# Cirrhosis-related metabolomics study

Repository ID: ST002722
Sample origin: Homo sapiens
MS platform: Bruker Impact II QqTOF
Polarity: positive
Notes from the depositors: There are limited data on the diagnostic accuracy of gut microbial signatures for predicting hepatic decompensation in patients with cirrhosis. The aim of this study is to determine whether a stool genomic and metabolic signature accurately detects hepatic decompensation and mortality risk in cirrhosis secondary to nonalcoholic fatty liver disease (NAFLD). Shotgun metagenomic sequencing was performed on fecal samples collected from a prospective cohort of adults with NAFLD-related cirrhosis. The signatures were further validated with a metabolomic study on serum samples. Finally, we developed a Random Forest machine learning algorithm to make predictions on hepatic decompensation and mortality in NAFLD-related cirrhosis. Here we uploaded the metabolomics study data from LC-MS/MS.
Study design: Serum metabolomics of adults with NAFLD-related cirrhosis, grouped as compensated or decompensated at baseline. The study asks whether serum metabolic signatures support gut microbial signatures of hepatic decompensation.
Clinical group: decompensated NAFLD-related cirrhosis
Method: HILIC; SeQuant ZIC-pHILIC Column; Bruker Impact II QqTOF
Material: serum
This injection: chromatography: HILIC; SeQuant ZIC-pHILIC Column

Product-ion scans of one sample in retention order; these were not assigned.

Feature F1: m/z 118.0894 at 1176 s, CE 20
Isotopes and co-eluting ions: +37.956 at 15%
data = [(118.0869, 1000)]

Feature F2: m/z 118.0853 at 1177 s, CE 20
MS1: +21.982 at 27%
data = [(118.0868, 1000)]

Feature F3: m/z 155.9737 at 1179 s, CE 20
data = [(98.9757, 1000)]

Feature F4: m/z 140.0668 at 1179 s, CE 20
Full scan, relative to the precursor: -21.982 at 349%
data = [(83.0217, 1000)]

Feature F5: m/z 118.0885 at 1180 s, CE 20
data = [(118.0870, 1000)]

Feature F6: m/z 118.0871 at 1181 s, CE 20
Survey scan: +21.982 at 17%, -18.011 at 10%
data = [(118.0867, 1000)]

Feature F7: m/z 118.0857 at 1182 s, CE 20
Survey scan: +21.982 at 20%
data = [(118.0863, 1000)]

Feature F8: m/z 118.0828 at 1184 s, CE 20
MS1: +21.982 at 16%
data = [(118.0861, 1000)]

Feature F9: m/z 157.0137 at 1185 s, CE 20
data = [(98.9755, 1000)]

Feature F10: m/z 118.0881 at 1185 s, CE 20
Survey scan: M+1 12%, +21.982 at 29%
data = [(118.0864, 1000)]

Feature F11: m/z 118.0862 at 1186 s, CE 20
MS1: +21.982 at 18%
data = [(118.0862, 1000)]

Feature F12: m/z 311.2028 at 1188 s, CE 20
data = [(311.2009, 1000)]

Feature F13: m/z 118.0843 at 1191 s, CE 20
data = [(118.0859, 1000)]

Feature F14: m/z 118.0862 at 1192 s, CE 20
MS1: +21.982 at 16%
data = [(118.0865, 1000)]

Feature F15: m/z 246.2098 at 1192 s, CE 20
data = [(246.2069, 1000)]

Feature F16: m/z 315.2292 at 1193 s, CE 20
data = [(315.2340, 1000)]

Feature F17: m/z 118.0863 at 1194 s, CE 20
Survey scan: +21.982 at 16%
data = [(118.0862, 1000)]

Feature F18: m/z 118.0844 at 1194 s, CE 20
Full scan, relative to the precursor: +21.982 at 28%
data = [(118.0861, 1000)]

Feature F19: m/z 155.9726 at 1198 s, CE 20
data = [(98.9756, 1000)]

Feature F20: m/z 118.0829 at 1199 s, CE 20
data = [(118.0866, 1000)]

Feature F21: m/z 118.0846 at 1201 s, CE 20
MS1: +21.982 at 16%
data = [(118.0862, 1000)]

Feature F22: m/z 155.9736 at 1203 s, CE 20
data = [(98.9752, 1000)]

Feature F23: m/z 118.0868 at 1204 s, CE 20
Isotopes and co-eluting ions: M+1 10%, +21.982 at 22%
data = [(118.0867, 1000)]

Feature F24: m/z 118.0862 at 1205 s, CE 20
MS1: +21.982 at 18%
data = [(118.0870, 1000)]

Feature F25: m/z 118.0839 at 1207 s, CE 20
data = [(118.0860, 1000)]

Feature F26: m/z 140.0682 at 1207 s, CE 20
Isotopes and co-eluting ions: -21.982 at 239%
data = [(83.0221, 1000)]

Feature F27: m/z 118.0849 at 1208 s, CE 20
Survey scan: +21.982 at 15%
data = [(118.0864, 1000)]

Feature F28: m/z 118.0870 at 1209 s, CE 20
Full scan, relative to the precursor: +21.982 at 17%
data = [(118.0855, 1000)]

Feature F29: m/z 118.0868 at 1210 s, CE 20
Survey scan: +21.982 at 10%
data = [(118.0863, 1000)]

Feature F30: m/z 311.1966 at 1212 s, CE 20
data = [(311.2014, 1000)]
